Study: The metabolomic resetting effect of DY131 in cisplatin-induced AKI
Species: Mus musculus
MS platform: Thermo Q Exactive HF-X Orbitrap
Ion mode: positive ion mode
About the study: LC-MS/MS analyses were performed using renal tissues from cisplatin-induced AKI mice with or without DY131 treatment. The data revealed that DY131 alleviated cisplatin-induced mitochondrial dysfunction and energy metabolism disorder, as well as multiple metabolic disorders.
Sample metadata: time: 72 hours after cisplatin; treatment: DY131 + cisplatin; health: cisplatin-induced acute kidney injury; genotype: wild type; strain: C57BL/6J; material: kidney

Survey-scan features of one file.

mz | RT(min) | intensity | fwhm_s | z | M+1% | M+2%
165.1 | 2.98 | 5.7e5 | 8 | - | - | -
866.6 | 3.03 | 8.4e5 | 5 | 1 | 54 | -
336.1 | 3.04 | 1.7e7 | 4 | 1 | 20 | -
352.2 | 3.04 | 3.7e6 | 4 | 1 | 20 | -
114.1 | 3.06 | 6.7e7 | 4 | 1 | 4 | -
200.1 | 3.06 | 6.0e5 | 7 | - | - | -
137.0 | 3.07 | 7.1e8 | 6 | 1 | 5 | -
273.1 | 3.07 | 1.1e7 | 5 | - | - | -
250.1 | 3.07 | 5.3e6 | 5 | - | - | -
159.0 | 3.07 | 5.2e6 | 6 | - | - | -
178.1 | 3.07 | 4.9e6 | 7 | 1 | 8 | -
136.6 | 3.07 | 2.5e6 | 5 | - | - | -
175.0 | 3.07 | 1.9e6 | 6 | - | - | -
119.0 | 3.07 | 1.4e6 | 7 | - | - | -
110.0 | 3.07 | 1.3e6 | 5 | - | - | -
224.0 | 3.07 | 1.1e6 | 4 | - | - | -
272.1 | 3.07 | 1.0e6 | 10 | - | - | -
404.1 | 3.09 | 5.6e6 | 6 | 1 | 19 | -
295.1 | 3.09 | 1.0e6 | 4 | - | - | -
268.1 | 3.10 | 3.4e8 | 6 | 1 | 10 | 1
136.1 | 3.12 | 9.4e7 | 9 | - | - | -
709.1 | 3.13 | 7.6e5 | 7 | - | - | -
713.1 | 3.16 | 1.6e6 | 8 | - | - | -
711.1 | 3.16 | 1.3e6 | 8 | - | - | -
717.1 | 3.16 | 8.6e5 | 7 | - | - | -
113.0 | 3.16 | 4.3e5 | 5 | - | - | -
715.1 | 3.18 | 1.3e6 | 7 | - | - | -
320.1 | 3.21 | 3.5e6 | 4 | 1 | 22 | -
336.1 | 3.21 | 2.0e6 | 4 | 1 | 20 | 21
188.1 | 3.21 | 8.4e5 | 5 | - | - | -
198.0 | 3.21 | 6.7e5 | 10 | - | - | -
331.2 | 3.24 | 2.1e6 | 5 | 1 | 18 | -
272.1 | 3.24 | 4.5e5 | 7 | - | - | -
145.0 | 3.27 | 5.2e5 | 34 | - | - | -
472.3 | 3.30 | 1.4e6 | 4 | 1 | 33 | 11
456.4 | 3.30 | 8.8e5 | 4 | 1 | 28 | -
701.6 | 3.31 | 1.1e7 | 7 | 1 | 44 | -
454.4 | 3.31 | 8.9e5 | 5 | - | - | -
448.3 | 3.33 | 5.5e6 | 4 | 1 | 31 | -
128.1 | 3.33 | 3.6e6 | 10 | 1 | 9 | -
338.1 | 3.33 | 6.9e5 | 6 | 1 | 20 | -
226.1 | 3.33 | 6.2e5 | 5 | 1 | 12 | -
452.4 | 3.33 | 4.9e5 | 4 | - | - | -
112.1 | 3.33 | 4.9e5 | 7 | - | - | -
199.0 | 3.33 | 4.1e5 | 21 | - | - | -
428.4 | 3.34 | 7.1e6 | 4 | 1 | 28 | -
222.1 | 3.34 | 1.7e6 | 21 | 1 | 9 | -
426.4 | 3.36 | 7.5e6 | 5 | 1 | 29 | -
181.0 | 3.36 | 4.3e6 | 22 | - | - | -
123.1 | 3.36 | 2.5e6 | 29 | - | - | -
165.1 | 3.36 | 8.7e5 | 22 | - | - | -
446.3 | 3.36 | 7.7e5 | 5 | - | - | -
175.1 | 3.36 | 6.5e5 | 3 | - | - | -
317.2 | 3.36 | 4.3e5 | 5 | 1 | 27 | -
811.7 | 3.37 | 8.0e6 | 5 | 1 | 53 | -
813.7 | 3.37 | 5.8e6 | 5 | 1 | 52 | 14
424.3 | 3.39 | 5.9e6 | 5 | 1 | 25 | -
785.6 | 3.39 | 3.0e6 | 5 | 1 | 49 | 28
809.7 | 3.39 | 1.3e6 | 5 | - | - | -
799.7 | 3.39 | 6.6e5 | 5 | 1 | 42 | 24
400.3 | 3.40 | 1.1e7 | 5 | 1 | 24 | -
198.1 | 3.40 | 4.5e5 | 5 | - | - | -
164.1 | 3.42 | 2.3e6 | 5 | - | - | -
398.3 | 3.42 | 1.5e6 | 5 | - | - | -
757.6 | 3.42 | 7.4e5 | 5 | - | - | -
422.3 | 3.42 | 5.3e5 | 5 | - | - | -
166.1 | 3.43 | 1.7e6 | 5 | - | - | -
759.6 | 3.43 | 6.7e5 | 5 | - | - | -
731.6 | 3.45 | 1.2e6 | 4 | 1 | 41 | 12
729.6 | 3.45 | 1.1e6 | 4 | 1 | 40 | -
396.3 | 3.45 | 8.3e5 | 5 | - | - | -
190.0 | 3.45 | 7.1e5 | 4 | - | - | -
196.1 | 3.45 | 4.4e5 | 5 | - | - | -
703.6 | 3.48 | 7.3e7 | 5 | 1 | 44 | 9
184.1 | 3.48 | 7.0e6 | 5 | 1 | 3 | -
372.3 | 3.48 | 1.9e6 | 5 | 1 | 22 | -
725.6 | 3.48 | 7.9e5 | 6 | 1 | 49 | -
370.3 | 3.48 | 7.6e5 | 5 | 1 | 30 | -
391.8 | 3.48 | 4.7e5 | 5 | - | - | -
99.0 | 3.48 | 4.4e5 | 5 | - | - | -
701.6 | 3.49 | 4.4e7 | 5 | 1 | 43 | -
723.5 | 3.49 | 4.6e5 | 5 | 1 | 43 | -
568.3 | 3.51 | 1.0e7 | 4 | 1 | 57 | 11
689.6 | 3.51 | 2.0e6 | 5 | 1 | 40 | -
160.1 | 3.51 | 1.6e6 | 4 | 1 | 7 | -
675.5 | 3.51 | 9.6e5 | 5 | 1 | 38 | -
368.3 | 3.51 | 4.4e5 | 5 | - | - | -
142.0 | 3.52 | 2.6e6 | 4 | - | - | -
860.6 | 3.52 | 5.9e5 | 5 | 1 | 62 | -
124.0 | 3.52 | 5.3e5 | 4 | - | - | -
508.4 | 3.52 | 4.3e5 | 3 | - | - | -
506.4 | 3.54 | 1.3e6 | 5 | 1 | 36 | -
544.3 | 3.56 | 1.6e7 | 4 | 1 | 30 | 7
566.3 | 3.56 | 4.0e5 | 3 | - | - | -
128.1 | 3.57 | 4.2e6 | 11 | 1 | 8 | -
504.3 | 3.57 | 6.5e5 | 4 | - | - | -
344.3 | 3.57 | 4.7e5 | 5 | - | - | -
520.3 | 3.59 | 1.2e7 | 3 | - | - | -
522.4 | 3.59 | 9.9e6 | 4 | - | - | -
496.3 | 3.59 | 7.7e6 | 3 | - | - | -
480.3 | 3.59 | 3.2e6 | 5 | 1 | 25 | -
651.5 | 3.59 | 1.5e6 | 4 | 1 | 44 | -
542.3 | 3.59 | 1.0e6 | 4 | - | - | -
928.6 | 3.59 | 6.4e5 | 4 | 1 | 51 | 24
580.4 | 3.59 | 5.3e5 | 5 | - | - | -
627.5 | 3.60 | 9.0e6 | 4 | 1 | 42 | 10
904.6 | 3.60 | 3.1e6 | 4 | 1 | 47 | 16
887.6 | 3.60 | 1.5e6 | 4 | 1 | 54 | 14
625.5 | 3.60 | 1.4e6 | 5 | 1 | 53 | -
902.6 | 3.60 | 6.2e5 | 4 | - | - | -
521.3 | 3.62 | 6.6e6 | 5 | - | - | -
599.5 | 3.62 | 2.1e6 | 5 | 1 | 37 | 17
623.5 | 3.62 | 1.8e6 | 4 | 1 | 44 | -
466.3 | 3.62 | 9.9e5 | 5 | 1 | 27 | -
876.6 | 3.62 | 6.2e5 | 4 | 1 | 38 | 21
502.3 | 3.63 | 3.7e6 | 5 | 1 | 27 | -
464.3 | 3.63 | 1.7e6 | 5 | 1 | 25 | -
552.4 | 3.63 | 8.0e5 | 5 | - | - | -
550.4 | 3.63 | 7.5e5 | 5 | - | - | -
385.3 | 3.63 | 4.1e5 | 5 | - | - | -
524.4 | 3.65 | 5.7e7 | 3 | - | - | -
538.4 | 3.65 | 1.7e6 | 4 | 1 | 32 | -
836.5 | 3.65 | 1.2e6 | 5 | 1 | 57 | 26
361.3 | 3.65 | 1.1e6 | 5 | 1 | 24 | -
462.3 | 3.65 | 6.4e5 | 5 | - | - | -
812.5 | 3.66 | 6.2e6 | 6 | 1 | 49 | 15
438.3 | 3.66 | 2.1e6 | 5 | 1 | 25 | -
810.5 | 3.66 | 9.6e5 | 7 | 1 | 51 | -
548.4 | 3.66 | 4.3e5 | 5 | - | - | -
524.4 | 3.68 | 1.3e8 | 3 | 1 | 29 | 5
628.5 | 3.68 | 1.2e6 | 4 | - | - | -
546.4 | 3.68 | 9.3e5 | 5 | 1 | 29 | -
808.5 | 3.68 | 6.6e5 | 7 | 1 | 49 | -
603.5 | 3.68 | 5.0e5 | 10 | - | - | -
522.4 | 3.69 | 1.6e7 | 4 | 1 | 26 | -
784.5 | 3.69 | 1.9e6 | 7 | 1 | 46 | 17
1019.7 | 3.69 | 4.4e5 | 4 | 1 | 70 | -
520.3 | 3.71 | 1.2e7 | 4 | 1 | 28 | -
510.4 | 3.71 | 3.9e6 | 4 | 1 | 25 | -
575.5 | 3.71 | 6.2e5 | 6 | 1 | 34 | 25
606.4 | 3.71 | 5.4e5 | 14 | 1 | 22 | -
496.3 | 3.72 | 1.8e8 | 4 | 1 | 32 | 6
442.4 | 3.72 | 1.9e6 | 4 | 1 | 31 | -
496.1 | 3.72 | 9.1e5 | 6 | - | - | -
444.4 | 3.72 | 8.0e5 | 4 | 1 | 27 | -
104.1 | 3.72 | 7.0e5 | 11 | - | - | -
493.3 | 3.72 | 4.6e5 | 4 | - | - | -
991.7 | 3.74 | 4.1e6 | 4 | 1 | 54 | -
518.3 | 3.74 | 1.8e6 | 4 | 1 | 26 | -
788.5 | 3.74 | 1.1e6 | 6 | 1 | 46 | -
534.3 | 3.74 | 9.2e5 | 4 | - | - | -
508.4 | 3.75 | 3.1e6 | 5 | 1 | 29 | -
502.3 | 3.75 | 1.6e6 | 4 | - | - | -
440.3 | 3.75 | 1.5e6 | 4 | 1 | 26 | -
494.3 | 3.75 | 9.3e5 | 5 | - | - | -
146.1 | 3.77 | 6.2e6 | 5 | 1 | 6 | 3
506.4 | 3.77 | 7.7e5 | 3 | 1 | 26 | -
87.0 | 3.77 | 4.8e5 | 4 | - | - | -
341.3 | 3.77 | 4.6e5 | 5 | 1 | 25 | -
628.9 | 3.77 | 4.3e5 | 11 | - | - | -
214.1 | 3.77 | 4.0e5 | 4 | - | - | -
482.4 | 3.78 | 3.2e7 | 4 | 1 | 25 | 4
480.3 | 3.78 | 4.0e6 | 5 | - | - | -
416.3 | 3.78 | 2.0e6 | 4 | 1 | 29 | -
216.1 | 3.78 | 1.0e6 | 4 | - | - | -
414.3 | 3.80 | 9.0e5 | 4 | - | - | -
504.3 | 3.80 | 6.2e5 | 5 | - | - | -
468.3 | 3.81 | 1.1e6 | 4 | - | - | -
650.4 | 3.81 | 9.1e5 | 12 | 1 | 30 | -
478.3 | 3.81 | 7.6e5 | 5 | 1 | 21 | -
650.9 | 3.81 | 5.8e5 | 11 | 1 | 18 | -
454.3 | 3.83 | 4.4e6 | 5 | 1 | 22 | -
672.4 | 3.83 | 1.2e6 | 11 | 1 | 26 | -
466.3 | 3.83 | 9.0e5 | 4 | - | - | -
672.9 | 3.83 | 7.2e5 | 11 | - | - | -
412.3 | 3.83 | 4.3e5 | 4 | - | - | -
313.3 | 3.83 | 3.9e5 | 5 | - | - | -
120.1 | 3.86 | 8.3e5 | 6 | - | - | -
440.3 | 3.87 | 2.9e6 | 4 | 1 | 23 | -
694.9 | 3.87 | 9.5e5 | 13 | 1 | 14 | -
388.3 | 3.87 | 4.8e5 | 4 | 1 | 22 | -
526.4 | 3.89 | 2.6e6 | 4 | 1 | 29 | 5
694.4 | 3.89 | 1.4e6 | 14 | 1 | 33 | -
175.1 | 3.89 | 4.9e5 | 4 | - | - | -
275.1 | 3.90 | 5.3e5 | 5 | - | - | -
716.4 | 3.92 | 1.9e6 | 13 | 1 | 27 | -
716.9 | 3.92 | 1.3e6 | 12 | - | - | -
155.1 | 3.92 | 6.2e5 | 17 | - | - | -
116.1 | 3.93 | 6.1e5 | 5 | - | - | -
137.0 | 3.95 | 2.2e8 | 5 | 1 | 5 | -
269.1 | 3.95 | 3.3e7 | 5 | 1 | 10 | -
537.2 | 3.95 | 9.6e6 | 5 | 1 | 24 | 4
404.1 | 3.95 | 2.4e6 | 7 | 1 | 15 | -
178.1 | 3.95 | 1.6e6 | 5 | - | - | -
110.0 | 3.95 | 7.9e5 | 5 | - | - | -
136.6 | 3.95 | 5.5e5 | 5 | - | - | -
380.1 | 3.95 | 4.6e5 | 8 | - | - | -
119.0 | 3.95 | 4.0e5 | 5 | - | - | -
512.3 | 3.98 | 4.5e5 | 4 | 1 | 32 | -
760.5 | 3.99 | 2.6e6 | 10 | 1 | 40 | -
